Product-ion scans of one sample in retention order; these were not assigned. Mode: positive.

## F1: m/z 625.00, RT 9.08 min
[84.960,127] / [201.047,151] / [260.144,143] / [262.217,139] / [279.094,171] / [294.222,145] / [296.238,169] / [312.269,136] / [319.225,133] / [328.300,151] / [330.316,149] / [342.315,233] / [361.136,441] / [367.153,1000] / [368.156,150] / [439.231,503] / [464.226,216] / [523.251,382] / [605.387,768] / [606.391,219] / [607.401,584] / [608.405,158]

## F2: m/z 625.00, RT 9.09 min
[84.960,151] / [201.047,175] / [260.144,168] / [262.216,142] / [279.093,181] / [294.222,173] / [296.237,169] / [312.269,152] / [319.226,156] / [328.300,150] / [330.316,199] / [342.316,291] / [361.136,419] / [367.152,1000] / [368.156,151] / [439.231,643] / [464.226,331] / [523.252,550] / [605.388,964] / [606.391,292] / [607.401,600] / [608.406,146]

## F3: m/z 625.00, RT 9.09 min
[201.046,180] / [260.144,154] / [262.217,136] / [279.094,179] / [294.222,156] / [296.237,159] / [312.269,135] / [319.225,136] / [328.300,151] / [330.316,172] / [342.316,292] / [361.136,309] / [367.153,820] / [401.193,141] / [439.232,728] / [440.236,150] / [464.227,310] / [523.252,582] / [524.255,144] / [605.388,1000] / [606.391,309] / [607.401,421]

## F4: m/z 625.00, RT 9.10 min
[84.960,134] / [201.046,176] / [279.094,162] / [282.222,158] / [294.222,153] / [296.237,144] / [312.269,132] / [319.225,132] / [328.300,153] / [330.316,167] / [342.316,258] / [358.236,159] / [361.136,235] / [367.153,615] / [439.231,791] / [440.234,161] / [464.225,233] / [523.252,665] / [524.255,154] / [605.387,1000] / [606.390,297] / [607.400,272]

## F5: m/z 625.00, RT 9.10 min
[84.960,126] / [201.047,158] / [279.093,171] / [282.222,132] / [294.222,136] / [296.237,129] / [312.270,131] / [319.224,128] / [328.300,134] / [330.315,161] / [342.315,244] / [358.236,158] / [361.136,169] / [367.153,485] / [439.230,815] / [440.234,164] / [464.226,158] / [523.251,702] / [524.255,180] / [605.387,1000] / [606.390,298] / [607.400,175]

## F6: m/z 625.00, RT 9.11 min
[84.960,129] / [201.047,162] / [262.217,119] / [279.093,159] / [282.222,166] / [294.222,152] / [296.237,134] / [312.269,127] / [314.285,119] / [328.300,139] / [330.316,166] / [342.316,234] / [358.236,135] / [361.136,139] / [367.152,354] / [439.231,872] / [440.235,176] / [523.252,792] / [524.255,175] / [605.387,1000] / [606.391,309] / [607.400,141]

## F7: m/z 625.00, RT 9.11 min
[84.960,136] / [201.047,146] / [262.217,119] / [279.095,180] / [282.222,153] / [294.221,130] / [296.236,123] / [312.269,128] / [314.284,126] / [328.301,155] / [330.315,146] / [342.316,242] / [344.330,115] / [357.147,123] / [367.153,255] / [401.287,119] / [439.231,815] / [440.234,158] / [523.251,682] / [524.254,172] / [605.387,1000] / [606.390,277]

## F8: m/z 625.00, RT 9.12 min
[84.960,128] / [201.047,194] / [279.095,186] / [282.222,154] / [284.238,145] / [294.221,155] / [296.237,145] / [312.270,134] / [314.285,130] / [328.300,145] / [330.316,159] / [342.316,261] / [357.148,156] / [367.152,196] / [401.288,136] / [415.209,154] / [439.231,827] / [440.235,187] / [523.252,617] / [524.256,160] / [605.387,1000] / [606.390,307]

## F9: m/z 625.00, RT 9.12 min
[84.960,153] / [201.047,175] / [279.094,189] / [282.222,165] / [284.237,149] / [294.222,162] / [296.236,144] / [312.270,160] / [314.285,142] / [328.300,172] / [330.316,171] / [342.315,250] / [344.331,131] / [357.149,170] / [367.153,158] / [415.209,304] / [439.231,882] / [440.234,181] / [523.250,477] / [529.242,145] / [605.387,1000] / [606.391,308]

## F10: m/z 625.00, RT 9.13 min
[84.960,517] / [98.985,152] / [201.047,195] / [279.095,213] / [282.223,155] / [284.238,188] / [294.222,165] / [296.239,172] / [300.271,152] / [312.269,150] / [314.285,151] / [328.301,202] / [330.316,156] / [342.317,321] / [357.149,203] / [415.210,577] / [439.232,1000] / [440.236,209] / [523.254,378] / [529.242,218] / [605.389,996] / [606.392,277]

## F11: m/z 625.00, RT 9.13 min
[84.960,161] / [201.047,199] / [279.095,187] / [282.222,146] / [284.237,158] / [294.222,172] / [296.237,174] / [312.269,145] / [314.284,157] / [328.300,172] / [330.316,171] / [342.316,311] / [357.148,187] / [415.209,705] / [416.213,142] / [439.231,1000] / [440.235,218] / [508.253,197] / [523.251,328] / [529.241,272] / [605.387,924] / [606.391,246]

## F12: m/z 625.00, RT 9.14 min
[84.960,166] / [201.047,156] / [279.094,181] / [284.236,165] / [294.221,162] / [296.237,170] / [300.269,157] / [314.285,150] / [328.299,157] / [330.315,156] / [342.315,338] / [356.330,144] / [357.147,189] / [415.210,747] / [416.213,170] / [439.231,1000] / [440.235,213] / [508.252,318] / [523.252,324] / [529.242,299] / [605.387,728] / [606.392,213]

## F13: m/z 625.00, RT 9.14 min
[84.960,159] / [201.047,192] / [279.093,201] / [284.237,185] / [294.221,158] / [296.238,191] / [328.300,158] / [330.316,158] / [342.315,338] / [356.330,146] / [357.147,195] / [401.193,153] / [415.209,740] / [416.213,154] / [431.203,166] / [439.231,1000] / [440.235,219] / [508.252,461] / [523.251,391] / [529.241,338] / [605.386,654] / [606.390,182]

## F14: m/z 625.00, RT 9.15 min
[84.960,162] / [201.047,190] / [279.093,175] / [284.237,195] / [296.238,202] / [312.269,148] / [314.284,148] / [328.300,159] / [330.315,146] / [342.316,335] / [356.332,156] / [357.147,182] / [401.194,182] / [415.209,580] / [431.203,206] / [439.231,1000] / [440.234,225] / [508.252,480] / [523.251,484] / [525.266,174] / [529.241,303] / [605.386,549]

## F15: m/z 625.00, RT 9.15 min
[201.047,211] / [279.094,220] / [284.237,190] / [294.222,169] / [296.237,212] / [314.284,164] / [326.285,169] / [328.301,187] / [330.316,167] / [342.316,415] / [356.332,183] / [357.148,197] / [401.194,215] / [415.210,432] / [431.204,227] / [439.231,1000] / [440.235,205] / [508.252,431] / [523.252,519] / [525.267,252] / [529.241,301] / [605.387,508]

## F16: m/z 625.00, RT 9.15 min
[84.960,205] / [201.047,194] / [210.087,200] / [279.094,213] / [284.237,253] / [296.238,264] / [314.285,186] / [328.300,206] / [330.316,219] / [342.316,459] / [356.331,222] / [357.148,233] / [401.194,278] / [415.210,288] / [431.205,231] / [439.232,1000] / [440.236,204] / [508.253,362] / [523.252,500] / [525.267,338] / [529.241,346] / [605.387,455]

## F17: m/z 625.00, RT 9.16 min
[84.960,212] / [201.047,217] / [210.087,274] / [279.094,258] / [284.238,279] / [296.238,286] / [314.284,200] / [326.285,188] / [328.300,252] / [330.316,211] / [342.315,486] / [356.332,295] / [357.148,260] / [401.194,288] / [415.209,192] / [439.231,1000] / [440.234,197] / [508.253,225] / [523.251,459] / [525.267,457] / [529.241,397] / [605.386,377]

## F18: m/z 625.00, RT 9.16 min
[84.960,261] / [201.047,255] / [210.086,325] / [279.094,257] / [284.237,328] / [296.237,314] / [312.268,243] / [314.284,206] / [328.300,255] / [330.316,240] / [342.315,491] / [344.331,218] / [356.331,373] / [357.147,273] / [401.193,278] / [415.210,201] / [439.231,1000] / [440.235,212] / [523.252,368] / [525.267,521] / [529.240,488] / [605.386,354]

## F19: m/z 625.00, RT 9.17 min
[84.960,281] / [201.047,300] / [210.086,432] / [279.093,311] / [284.237,372] / [296.237,401] / [312.269,283] / [314.285,244] / [318.316,293] / [328.299,298] / [330.316,271] / [342.315,542] / [343.225,269] / [344.331,251] / [356.331,460] / [357.147,295] / [415.209,320] / [439.231,1000] / [523.252,281] / [525.266,669] / [529.241,706] / [605.386,310]

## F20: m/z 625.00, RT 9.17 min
[84.960,303] / [201.047,320] / [210.086,539] / [279.094,388] / [282.222,251] / [284.238,443] / [296.237,475] / [312.269,311] / [314.284,282] / [318.315,367] / [328.300,358] / [330.315,273] / [342.316,540] / [343.225,281] / [344.331,261] / [356.332,477] / [357.147,293] / [415.208,382] / [439.231,1000] / [525.267,822] / [529.242,846] / [605.388,271]

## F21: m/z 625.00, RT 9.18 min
[84.960,330] / [201.047,365] / [210.087,625] / [279.094,342] / [284.238,398] / [294.222,300] / [296.238,479] / [300.270,282] / [312.269,296] / [318.316,386] / [319.225,302] / [328.299,337] / [330.316,333] / [342.315,542] / [344.331,330] / [356.332,484] / [357.147,282] / [415.209,441] / [439.232,954] / [525.268,968] / [529.242,1000] / [552.279,361]

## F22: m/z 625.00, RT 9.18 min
[84.960,291] / [201.047,277] / [210.087,578] / [279.094,325] / [284.237,329] / [294.222,255] / [296.238,429] / [312.269,277] / [318.315,316] / [328.301,336] / [330.317,258] / [342.316,476] / [344.330,254] / [356.331,404] / [357.148,249] / [415.209,364] / [439.233,780] / [459.356,339] / [525.267,870] / [529.241,1000] / [530.245,262] / [552.279,453]

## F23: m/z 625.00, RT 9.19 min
[84.960,275] / [201.048,307] / [210.087,478] / [264.233,241] / [279.094,296] / [284.238,291] / [294.222,225] / [296.237,396] / [314.284,227] / [328.300,297] / [330.316,227] / [342.316,406] / [344.331,259] / [356.330,341] / [415.208,256] / [439.232,654] / [459.356,526] / [523.251,246] / [525.267,763] / [529.241,1000] / [530.244,240] / [552.278,530]

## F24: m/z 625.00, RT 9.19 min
[84.960,253] / [201.047,257] / [210.087,459] / [264.232,216] / [279.094,326] / [284.237,215] / [296.237,346] / [312.269,213] / [319.224,228] / [328.300,266] / [330.315,219] / [342.316,387] / [344.331,261] / [356.331,376] / [439.232,659] / [459.355,700] / [523.250,270] / [525.267,706] / [529.241,1000] / [530.244,251] / [552.278,475] / [611.304,238]

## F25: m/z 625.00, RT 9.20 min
[84.960,229] / [201.047,266] / [210.086,363] / [264.232,222] / [279.094,283] / [296.238,328] / [312.269,219] / [314.284,239] / [319.225,221] / [326.284,218] / [328.300,236] / [342.316,361] / [344.330,233] / [356.332,340] / [439.232,782] / [459.356,715] / [523.251,324] / [525.268,656] / [529.241,1000] / [530.245,252] / [552.279,389] / [611.303,290]

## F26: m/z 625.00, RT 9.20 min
[84.960,223] / [201.047,263] / [210.086,352] / [264.233,206] / [279.093,249] / [282.221,203] / [296.237,312] / [312.269,204] / [314.284,210] / [328.300,239] / [330.316,208] / [342.315,313] / [356.331,302] / [365.136,263] / [439.230,858] / [459.355,609] / [523.252,333] / [525.268,517] / [529.241,1000] / [530.245,243] / [552.278,218] / [611.304,328]

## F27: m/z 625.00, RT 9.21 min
[84.960,230] / [201.047,246] / [210.087,316] / [279.093,257] / [294.221,198] / [296.237,330] / [314.284,209] / [319.224,203] / [328.300,236] / [330.315,213] / [342.315,300] / [344.331,229] / [356.330,303] / [365.136,311] / [439.231,976] / [440.234,200] / [459.355,435] / [523.252,377] / [525.267,538] / [529.241,1000] / [530.244,245] / [611.303,403]

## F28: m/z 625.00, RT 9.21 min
[84.960,228] / [201.047,215] / [210.086,307] / [264.233,220] / [279.094,203] / [296.237,264] / [312.270,196] / [314.284,198] / [319.225,199] / [328.299,239] / [330.316,198] / [342.315,287] / [344.331,224] / [356.331,271] / [365.136,305] / [439.230,1000] / [459.356,245] / [523.252,348] / [525.267,555] / [529.241,982] / [530.244,263] / [611.303,433]

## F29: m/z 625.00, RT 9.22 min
[84.960,195] / [201.047,270] / [210.087,346] / [264.232,193] / [279.095,267] / [294.220,189] / [296.236,271] / [312.268,202] / [314.284,188] / [319.224,198] / [328.299,219] / [330.316,201] / [342.315,278] / [344.332,203] / [356.331,256] / [365.136,246] / [439.230,912] / [523.251,392] / [525.266,508] / [529.241,1000] / [530.244,241] / [611.304,425]

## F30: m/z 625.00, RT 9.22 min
[84.960,226] / [201.047,263] / [210.086,306] / [264.233,229] / [279.095,278] / [282.222,242] / [296.237,296] / [312.269,215] / [314.284,205] / [319.224,245] / [328.300,217] / [342.315,288] / [344.331,238] / [356.331,296] / [365.137,219] / [439.231,774] / [523.251,523] / [525.268,621] / [529.240,1000] / [530.243,247] / [596.304,244] / [611.304,453]

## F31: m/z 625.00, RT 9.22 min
[84.960,276] / [201.047,276] / [210.086,353] / [264.232,241] / [279.094,305] / [282.222,224] / [296.237,349] / [312.268,237] / [314.284,242] / [319.225,303] / [328.300,261] / [342.316,355] / [344.331,238] / [354.316,239] / [356.331,335] / [439.230,615] / [523.251,690] / [525.267,677] / [529.240,1000] / [530.244,250] / [596.305,310] / [611.304,555]

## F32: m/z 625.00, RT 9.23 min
[84.960,291] / [201.047,338] / [210.087,385] / [264.233,340] / [279.094,392] / [282.221,269] / [284.238,263] / [296.237,396] / [312.269,269] / [314.285,299] / [319.226,451] / [328.300,295] / [342.315,418] / [344.331,303] / [356.330,355] / [439.230,544] / [523.251,1000] / [525.267,767] / [529.241,990] / [530.245,248] / [596.304,310] / [611.303,625]

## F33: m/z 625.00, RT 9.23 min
[84.960,263] / [201.046,238] / [210.086,255] / [262.159,235] / [264.233,273] / [279.094,310] / [284.237,235] / [296.237,353] / [312.269,247] / [314.285,238] / [319.225,395] / [328.300,240] / [342.315,338] / [356.330,331] / [413.194,276] / [415.209,260] / [439.230,345] / [523.251,1000] / [524.254,257] / [525.266,613] / [529.241,681] / [611.304,574]

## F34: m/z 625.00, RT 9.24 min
[84.960,214] / [201.047,286] / [264.233,240] / [279.094,286] / [282.222,242] / [284.238,218] / [294.222,206] / [296.237,309] / [314.284,214] / [319.226,375] / [328.301,229] / [342.315,324] / [344.330,214] / [356.331,303] / [413.194,234] / [415.209,450] / [439.232,298] / [523.251,1000] / [524.255,242] / [525.266,432] / [529.242,465] / [611.303,451]

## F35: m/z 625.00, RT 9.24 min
[201.047,288] / [262.159,257] / [264.232,261] / [276.233,217] / [279.094,289] / [282.221,218] / [296.237,339] / [312.270,248] / [314.284,227] / [319.225,386] / [328.299,235] / [342.316,295] / [356.330,303] / [357.147,230] / [413.193,265] / [415.208,783] / [439.230,335] / [523.251,1000] / [524.255,254] / [525.266,388] / [529.241,381] / [611.303,403]

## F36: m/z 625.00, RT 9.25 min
[201.047,214] / [262.159,212] / [264.232,230] / [276.232,202] / [279.094,208] / [282.221,208] / [284.237,186] / [296.237,329] / [314.285,201] / [319.226,285] / [328.300,206] / [342.316,265] / [344.331,189] / [356.330,252] / [357.148,289] / [415.209,1000] / [416.212,232] / [439.230,326] / [523.251,768] / [525.265,265] / [529.241,302] / [611.304,305]

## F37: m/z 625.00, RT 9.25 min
[201.046,146] / [262.159,153] / [264.232,141] / [276.233,136] / [279.093,161] / [282.221,146] / [294.222,136] / [296.237,218] / [319.225,168] / [328.300,142] / [342.315,173] / [344.331,162] / [351.131,140] / [356.331,175] / [357.147,324] / [415.209,1000] / [416.213,219] / [439.232,256] / [523.251,474] / [525.266,189] / [529.241,259] / [611.303,180]

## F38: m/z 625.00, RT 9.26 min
[201.047,155] / [262.159,118] / [264.233,127] / [276.232,120] / [279.094,172] / [282.221,116] / [294.222,127] / [296.237,222] / [318.316,125] / [319.225,125] / [342.316,148] / [344.331,145] / [351.131,169] / [356.331,166] / [357.147,446] / [415.209,1000] / [416.213,226] / [439.230,214] / [523.252,368] / [525.265,142] / [529.241,247] / [611.302,134]

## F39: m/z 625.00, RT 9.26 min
[158.155,187] / [201.047,136] / [264.233,146] / [276.232,125] / [279.094,137] / [282.222,113] / [284.237,107] / [294.222,105] / [296.237,200] / [342.316,138] / [344.331,128] / [351.130,217] / [356.331,147] / [357.147,562] / [392.157,105] / [415.209,1000] / [416.213,222] / [439.232,176] / [523.251,284] / [525.267,130] / [529.241,256] / [611.304,131]

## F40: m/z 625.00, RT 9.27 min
[158.154,351] / [201.047,120] / [264.233,131] / [276.233,122] / [279.094,126] / [284.238,113] / [296.237,228] / [314.285,116] / [342.317,126] / [344.331,134] / [351.130,344] / [356.331,146] / [357.147,787] / [358.151,133] / [392.157,170] / [415.209,1000] / [416.213,218] / [439.232,155] / [523.251,294] / [525.267,123] / [529.240,271] / [611.304,157]

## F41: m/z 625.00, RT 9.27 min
[158.154,584] / [201.047,140] / [240.233,180] / [264.233,161] / [276.232,135] / [279.094,165] / [282.222,126] / [284.237,115] / [296.238,247] / [328.300,117] / [342.316,142] / [351.131,428] / [356.332,157] / [357.147,1000] / [358.151,181] / [392.157,206] / [415.209,983] / [416.213,211] / [523.251,349] / [525.268,126] / [529.242,276] / [611.305,161]

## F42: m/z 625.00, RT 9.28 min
[158.154,658] / [201.047,154] / [240.233,198] / [264.233,147] / [276.232,119] / [279.093,160] / [296.238,219] / [328.300,108] / [342.316,128] / [344.331,110] / [351.130,419] / [356.331,135] / [357.147,1000] / [358.151,184] / [376.179,112] / [392.157,222] / [410.130,104] / [415.209,757] / [416.213,177] / [523.252,361] / [529.242,203] / [611.305,134]

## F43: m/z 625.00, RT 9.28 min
[158.154,637] / [201.047,126] / [240.233,195] / [264.233,137] / [276.232,130] / [279.093,134] / [296.237,211] / [313.236,117] / [328.300,104] / [342.316,126] / [351.130,431] / [356.331,129] / [357.147,1000] / [358.151,176] / [376.179,119] / [392.157,219] / [410.130,114] / [415.209,552] / [416.213,118] / [523.251,347] / [529.242,171] / [611.304,111]

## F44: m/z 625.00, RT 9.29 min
[158.154,364] / [201.047,120] / [240.232,116] / [264.233,137] / [276.232,120] / [279.094,131] / [296.237,207] / [313.235,200] / [328.300,108] / [342.315,112] / [351.130,429] / [356.331,139] / [357.147,1000] / [358.150,162] / [358.366,417] / [376.179,108] / [392.157,214] / [410.130,105] / [415.209,354] / [523.251,372] / [529.240,103] / [611.303,101]

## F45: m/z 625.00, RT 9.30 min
[158.154,261] / [201.047,132] / [264.233,161] / [276.233,141] / [279.093,141] / [296.236,191] / [313.235,242] / [328.299,113] / [342.315,120] / [351.130,427] / [356.331,151] / [357.147,1000] / [358.151,182] / [358.366,882] / [359.370,198] / [376.179,104] / [392.157,204] / [410.130,108] / [415.209,360] / [457.222,103] / [523.251,385] / [611.303,107]

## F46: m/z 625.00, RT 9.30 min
[158.154,98] / [201.046,106] / [264.232,130] / [276.233,107] / [279.093,108] / [282.221,79] / [296.237,148] / [313.235,200] / [328.300,86] / [342.316,91] / [351.130,335] / [356.332,121] / [357.147,738] / [358.150,133] / [358.367,1000] / [359.371,225] / [376.179,83] / [392.157,155] / [415.209,247] / [457.220,135] / [523.251,283] / [611.303,85]

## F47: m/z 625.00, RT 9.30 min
[201.046,97] / [264.232,109] / [276.233,102] / [279.094,109] / [296.237,110] / [313.234,164] / [328.300,83] / [342.315,84] / [344.331,71] / [351.130,306] / [354.315,71] / [355.153,72] / [356.330,102] / [357.147,646] / [358.151,104] / [358.367,1000] / [359.372,224] / [392.156,129] / [415.209,203] / [457.220,178] / [523.251,267] / [611.303,91]

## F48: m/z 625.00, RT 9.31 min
[201.047,109] / [235.169,133] / [262.146,118] / [264.232,128] / [276.232,112] / [279.094,104] / [296.238,121] / [313.235,167] / [328.301,98] / [351.130,333] / [355.152,107] / [356.331,130] / [357.147,705] / [358.151,112] / [358.368,1000] / [359.371,221] / [392.156,131] / [415.209,230] / [423.253,102] / [457.220,249] / [523.252,295] / [611.302,103]

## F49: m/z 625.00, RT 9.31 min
[201.046,173] / [235.169,401] / [262.145,335] / [264.232,172] / [276.233,154] / [279.094,176] / [296.238,176] / [313.235,251] / [322.311,137] / [351.131,456] / [355.153,173] / [356.331,168] / [357.147,934] / [358.151,165] / [358.368,1000] / [359.371,195] / [392.156,166] / [415.209,320] / [423.253,164] / [457.220,356] / [523.251,357] / [611.303,159]

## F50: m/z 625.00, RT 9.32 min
[179.106,220] / [201.047,165] / [235.170,792] / [262.145,641] / [264.232,195] / [276.232,158] / [277.180,250] / [279.094,168] / [296.237,169] / [313.235,342] / [322.311,176] / [351.130,498] / [355.153,218] / [356.331,182] / [357.147,1000] / [358.150,162] / [358.368,656] / [415.210,279] / [423.251,162] / [457.220,338] / [523.251,340] / [611.303,187]

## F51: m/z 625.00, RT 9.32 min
[179.107,296] / [201.046,165] / [235.170,1000] / [236.173,163] / [246.113,161] / [247.121,160] / [262.144,798] / [264.232,160] / [277.180,285] / [279.094,161] / [296.237,163] / [313.235,418] / [322.310,166] / [351.130,451] / [355.152,188] / [356.331,149] / [357.147,876] / [358.367,338] / [415.209,184] / [457.219,245] / [523.251,230] / [611.304,180]

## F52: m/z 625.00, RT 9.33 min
[179.106,287] / [235.169,1000] / [236.172,164] / [246.113,164] / [247.120,147] / [262.144,787] / [263.148,130] / [264.232,125] / [276.232,112] / [277.180,296] / [296.238,133] / [313.235,419] / [351.130,345] / [355.152,152] / [356.332,113] / [357.147,695] / [358.151,123] / [358.365,140] / [392.156,118] / [457.219,134] / [523.251,140] / [611.304,147]

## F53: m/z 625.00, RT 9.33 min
[161.097,87] / [179.107,288] / [201.047,83] / [235.170,1000] / [236.172,153] / [246.113,137] / [247.120,136] / [262.144,762] / [263.148,128] / [264.232,105] / [276.232,89] / [277.180,288] / [279.093,83] / [296.237,124] / [313.235,409] / [351.131,305] / [355.153,123] / [356.331,100] / [357.147,583] / [358.151,90] / [392.156,84] / [611.304,137]

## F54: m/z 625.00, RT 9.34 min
[179.106,273] / [201.046,92] / [235.169,1000] / [236.172,165] / [246.113,144] / [247.120,139] / [262.144,761] / [263.147,122] / [264.232,113] / [276.232,96] / [277.180,283] / [279.094,108] / [296.236,147] / [313.235,426] / [351.130,298] / [355.151,101] / [356.330,102] / [357.147,604] / [358.150,104] / [392.156,92] / [445.313,92] / [611.302,160]

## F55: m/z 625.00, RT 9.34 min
[179.107,299] / [235.169,1000] / [236.173,158] / [246.113,162] / [247.120,142] / [262.145,773] / [263.148,122] / [264.232,140] / [276.233,127] / [277.180,302] / [279.095,122] / [296.237,181] / [313.235,436] / [326.378,138] / [351.130,389] / [356.332,136] / [357.147,747] / [357.259,126] / [358.152,136] / [415.266,134] / [445.314,113] / [611.303,254]

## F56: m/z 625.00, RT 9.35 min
[179.107,228] / [201.047,145] / [235.169,863] / [262.145,709] / [264.232,185] / [276.233,173] / [277.180,262] / [279.094,153] / [296.238,235] / [313.235,430] / [324.326,146] / [326.379,291] / [351.130,515] / [356.332,170] / [357.147,1000] / [357.260,304] / [358.151,169] / [392.157,136] / [415.266,190] / [445.314,140] / [523.251,176] / [611.303,357]

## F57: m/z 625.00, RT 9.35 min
[179.107,158] / [201.046,144] / [235.169,518] / [262.145,413] / [264.232,178] / [276.233,177] / [277.179,152] / [296.237,242] / [313.235,283] / [314.284,138] / [324.326,194] / [326.378,350] / [351.131,535] / [356.330,147] / [357.147,1000] / [357.260,500] / [358.150,174] / [365.136,149] / [415.266,187] / [445.312,142] / [523.251,213] / [611.304,419]

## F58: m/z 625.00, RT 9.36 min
[201.047,158] / [235.170,250] / [262.145,208] / [264.232,183] / [276.232,163] / [279.094,158] / [296.237,261] / [313.234,175] / [324.326,251] / [326.378,303] / [351.130,502] / [356.331,147] / [357.147,1000] / [357.260,675] / [358.151,174] / [365.136,170] / [392.156,134] / [415.266,139] / [445.313,120] / [523.252,222] / [611.304,401] / [612.309,120]

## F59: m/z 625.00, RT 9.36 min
[201.047,148] / [235.169,121] / [264.232,182] / [276.232,171] / [279.093,158] / [296.237,268] / [313.235,125] / [314.285,129] / [324.326,357] / [326.378,201] / [351.130,505] / [356.331,135] / [357.147,1000] / [357.260,815] / [358.151,161] / [358.264,155] / [365.136,232] / [369.385,131] / [415.208,175] / [523.251,204] / [611.304,420] / [612.309,131]

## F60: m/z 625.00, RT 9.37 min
[201.047,137] / [264.174,103] / [264.232,167] / [276.233,180] / [279.094,154] / [296.237,284] / [314.284,133] / [324.326,411] / [326.379,108] / [351.130,487] / [356.331,137] / [357.147,1000] / [357.260,821] / [358.150,158] / [358.264,146] / [365.136,312] / [369.384,164] / [392.156,104] / [415.208,256] / [523.251,176] / [611.303,390] / [612.307,121]

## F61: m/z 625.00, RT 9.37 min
[201.047,147] / [264.233,203] / [276.232,187] / [279.094,155] / [282.221,114] / [296.237,328] / [314.284,137] / [319.225,114] / [324.326,454] / [351.130,523] / [356.331,135] / [357.147,1000] / [357.260,765] / [358.150,163] / [358.265,145] / [365.136,464] / [369.384,202] / [392.157,114] / [415.209,407] / [523.251,120] / [611.303,435] / [612.309,118]

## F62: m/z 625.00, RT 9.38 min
[201.046,159] / [264.232,198] / [276.232,191] / [279.094,167] / [282.223,124] / [296.237,366] / [314.284,166] / [324.326,435] / [351.130,499] / [356.331,149] / [357.147,1000] / [357.260,746] / [358.151,166] / [358.264,126] / [365.136,705] / [366.140,144] / [369.384,195] / [415.210,590] / [416.213,125] / [433.199,124] / [611.304,492] / [612.308,141]

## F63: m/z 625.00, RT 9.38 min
[201.046,175] / [260.144,128] / [264.233,215] / [276.232,194] / [279.094,170] / [296.237,361] / [314.284,167] / [324.326,405] / [351.130,512] / [356.332,159] / [357.148,1000] / [357.261,774] / [358.151,182] / [358.264,147] / [365.136,927] / [366.140,171] / [369.384,168] / [415.209,731] / [416.212,153] / [433.198,133] / [611.304,600] / [612.307,160]

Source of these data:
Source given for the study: cover crops
Preparation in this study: Root exudates from hydroponic cultures; Acquity UPLC (T3 column) with Xevo G2-XS Q-TOF, positive mode, DIA acquisition.
Sample: material: root exudate; setting: hydroponic; method: UPLC T3 column, positive mode, Q-TOF DIA
Study: CoverCrop RootExudates LCMS/MS DIA
